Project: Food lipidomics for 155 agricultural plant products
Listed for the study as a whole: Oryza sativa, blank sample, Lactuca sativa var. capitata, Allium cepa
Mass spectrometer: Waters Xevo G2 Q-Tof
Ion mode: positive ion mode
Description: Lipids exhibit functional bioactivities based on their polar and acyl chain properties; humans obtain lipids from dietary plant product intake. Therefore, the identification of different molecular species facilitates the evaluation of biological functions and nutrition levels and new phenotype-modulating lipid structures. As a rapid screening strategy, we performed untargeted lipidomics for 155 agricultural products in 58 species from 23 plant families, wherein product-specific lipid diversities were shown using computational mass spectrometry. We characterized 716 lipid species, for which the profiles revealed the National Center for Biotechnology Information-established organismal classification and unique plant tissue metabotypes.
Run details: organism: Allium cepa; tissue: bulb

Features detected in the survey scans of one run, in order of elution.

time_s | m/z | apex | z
549 | 217.107 | 2.4e2 | -
549 | 995.848 | 4.3e2 | -
549 | 157.135 | 4.1e2 | -
549 | 978.851 | 3.3e2 | -
549 | 1351.376 | 3.2e2 | -
550 | 890.827 | 3.3e2 | -
550 | 714.501 | 5.2e2 | -
550 | 573.488 | 2.6e2 | -
550 | 955.831 | 2.4e2 | -
550 | 978.866 | 4.0e2 | -
551 | 383.369 | 3.7e2 | -
551 | 239.147 | 5.4e2 | -
551 | 392.289 | 4.8e2 | -
551 | 279.167 | 2.8e2 | -
552 | 680.643 | 8.0e2 | -
552 | 852.791 | 5.1e2 | -
552 | 111.094 | 3.4e2 | -
552 | 279.151 | 3.3e2 | -
552 | 693.458 | 2.6e2 | -
552 | 171.153 | 3.3e2 | -
553 | 118.088 | 3.3e2 | -
553 | 916.851 | 6.0e2 | -
553 | 680.634 | 4.8e2 | 1
553 | 691.500 | 3.5e2 | -
553 | 917.838 | 4.2e2 | -
554 | 167.033 | 4.8e2 | -
554 | 710.470 | 3.2e2 | -
554 | 397.384 | 4.3e2 | -
554 | 241.200 | 4.6e2 | -
554 | 853.814 | 3.0e2 | -
555 | 688.492 | 4.8e2 | -
555 | 786.586 | 2.8e2 | -
555 | 449.336 | 2.5e2 | -
555 | 190.960 | 9.5e2 | -
555 | 690.511 | 6.0e2 | -
555 | 710.482 | 2.9e2 | -
555 | 139.115 | 5.6e2 | -
555 | 989.918 | 2.6e2 | -
556 | 219.176 | 2.6e2 | -
556 | 199.172 | 2.6e2 | -
556 | 954.846 | 8.8e2 | 1
556 | 241.209 | 5.5e2 | -
556 | 338.334 | 4.7e2 | -
556 | 167.037 | 4.4e2 | -
556 | 690.499 | 3.5e2 | -
556 | 716.509 | 2.5e2 | -
557 | 234.056 | 3.0e2 | -
557 | 207.157 | 2.6e2 | -
557 | 392.290 | 4.7e2 | -
557 | 919.816 | 3.5e2 | -
557 | 954.835 | 7.9e2 | -
557 | 129.108 | 5.3e2 | -
557 | 919.839 | 3.9e2 | 1
557 | 139.128 | 2.6e2 | -
558 | 945.842 | 3.5e2 | -
558 | 427.375 | 3.4e2 | -
558 | 690.500 | 3.3e2 | -
558 | 879.817 | 8.4e2 | -
558 | 695.634 | 2.9e2 | -
558 | 125.112 | 3.5e2 | -
558 | 947.880 | 2.4e2 | -
559 | 118.088 | 4.4e2 | -
559 | 111.095 | 3.4e2 | -
560 | 338.349 | 4.1e2 | -
560 | 968.850 | 2.9e2 | -
560 | 688.485 | 4.8e2 | -
560 | 946.848 | 4.7e2 | -
560 | 710.464 | 3.1e2 | -
560 | 190.961 | 9.2e2 | -
561 | 932.838 | 2.7e2 | -
561 | 714.512 | 4.5e2 | -
561 | 784.573 | 3.6e2 | -
561 | 971.874 | 2.8e2 | -
561 | 689.492 | 2.7e2 | -
561 | 118.091 | 4.3e2 | -
561 | 932.863 | 3.7e2 | -
561 | 142.940 | 2.5e2 | -
561 | 943.837 | 6.5e2 | 1
561 | 906.840 | 4.8e2 | -
561 | 690.491 | 4.5e2 | -
561 | 241.204 | 4.2e2 | -
562 | 931.837 | 9.3e2 | -
562 | 149.023 | 9.0e2 | -
562 | 696.638 | 6.3e2 | -
562 | 1374.287 | 3.7e2 | -
562 | 171.149 | 3.5e2 | -
562 | 125.109 | 3.4e2 | -
562 | 972.870 | 4.4e2 | -
562 | 369.349 | 3.2e2 | -
562 | 427.382 | 2.6e2 | -
562 | 761.582 | 2.5e2 | -
563 | 696.651 | 7.6e2 | -
563 | 991.900 | 4.3e2 | -
563 | 130.053 | 3.3e2 | -
563 | 716.521 | 2.4e2 | -
563 | 129.059 | 2.4e2 | -
563 | 118.089 | 4.9e2 | -
563 | 942.848 | 4.7e2 | -
563 | 129.104 | 4.4e2 | -
563 | 279.154 | 3.2e2 | -
